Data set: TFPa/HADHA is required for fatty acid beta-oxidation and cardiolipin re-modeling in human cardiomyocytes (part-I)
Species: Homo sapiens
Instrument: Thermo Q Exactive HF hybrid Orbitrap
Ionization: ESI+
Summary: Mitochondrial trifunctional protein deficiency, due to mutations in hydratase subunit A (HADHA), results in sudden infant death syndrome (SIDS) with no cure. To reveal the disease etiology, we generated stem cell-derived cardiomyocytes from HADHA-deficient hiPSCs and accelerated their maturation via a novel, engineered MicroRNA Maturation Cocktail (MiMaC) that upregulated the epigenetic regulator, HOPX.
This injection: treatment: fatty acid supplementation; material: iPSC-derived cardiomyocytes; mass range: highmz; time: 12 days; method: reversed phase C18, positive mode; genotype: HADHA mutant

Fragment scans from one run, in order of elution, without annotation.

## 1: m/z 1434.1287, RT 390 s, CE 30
304.1996:38 313.2745:100 339.2882:18 367.3201:47 392.2919:52 589.5538:16 683.4620:13

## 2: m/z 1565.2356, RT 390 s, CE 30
86.0965:21 108.4464:3 117.0678:4 146.9815:18 156.5057:3 184.0735:15 252.5655:4 304.1894:3 304.2253:13 652.6011:81 776.5878:51 835.6672:100 1222.7449:3

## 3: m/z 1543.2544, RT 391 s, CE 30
86.0964:9 125.0000:4 184.0734:100 813.6879:10

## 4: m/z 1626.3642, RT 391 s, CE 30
86.0965:10 125.0000:7 184.0734:100 185.0766:6 813.6854:5 814.6834:5

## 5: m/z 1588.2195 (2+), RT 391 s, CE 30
86.0964:43 109.8908:6 111.5137:6 146.9822:32 184.0737:78 208.5665:7 218.7574:8 291.0430:7 304.2175:41 652.5991:100 653.6046:76 774.5266:8 776.5920:63 777.6077:58 835.6660:76 836.6665:92 877.1970:7 1588.2185:54

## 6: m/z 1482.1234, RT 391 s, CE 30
71.9451:6 105.8964:5 120.9658:12 164.0084:34 228.8151:7 304.2255:24 307.3006:8 389.4760:6 563.2414:7 709.5140:40 752.5574:100 900.1116:7 911.9511:6 1089.5920:6 1454.4681:8 1477.4459:7

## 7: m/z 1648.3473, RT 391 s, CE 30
71.0732:6 86.0966:42 146.9820:34 160.5952:3 198.0894:4 304.2190:12 612.6088:4 652.4756:4 652.5995:100 653.4893:5 653.6037:71 776.5930:67 777.5965:43 835.6650:89 836.6695:68

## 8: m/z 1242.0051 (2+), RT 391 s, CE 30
86.0964:21 146.9820:17 304.2157:10 652.5999:71 653.6033:28 776.5920:71 777.5954:24 835.6669:100 836.6698:47 1649.3226:7

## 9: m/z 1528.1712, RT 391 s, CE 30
81.0698:5 86.7730:3 91.6066:3 93.0701:4 95.0855:7 97.1016:4 109.1009:3 144.2928:3 147.7228:4 304.1942:13 304.2333:6 339.2899:14 367.3208:4 392.2912:6 472.5550:3 657.5820:100 713.3735:5 731.3211:3 945.2833:3

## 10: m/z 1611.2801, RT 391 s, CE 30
86.0967:9 125.0001:4 184.0734:100 185.0770:7 304.2200:5 813.6817:4 814.6808:3

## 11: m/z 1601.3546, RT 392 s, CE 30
86.0965:11 124.9997:6 184.0734:100 185.0769:6

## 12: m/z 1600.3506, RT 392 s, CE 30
86.0965:11 124.9998:7 184.0734:100 787.6693:5 813.6830:5
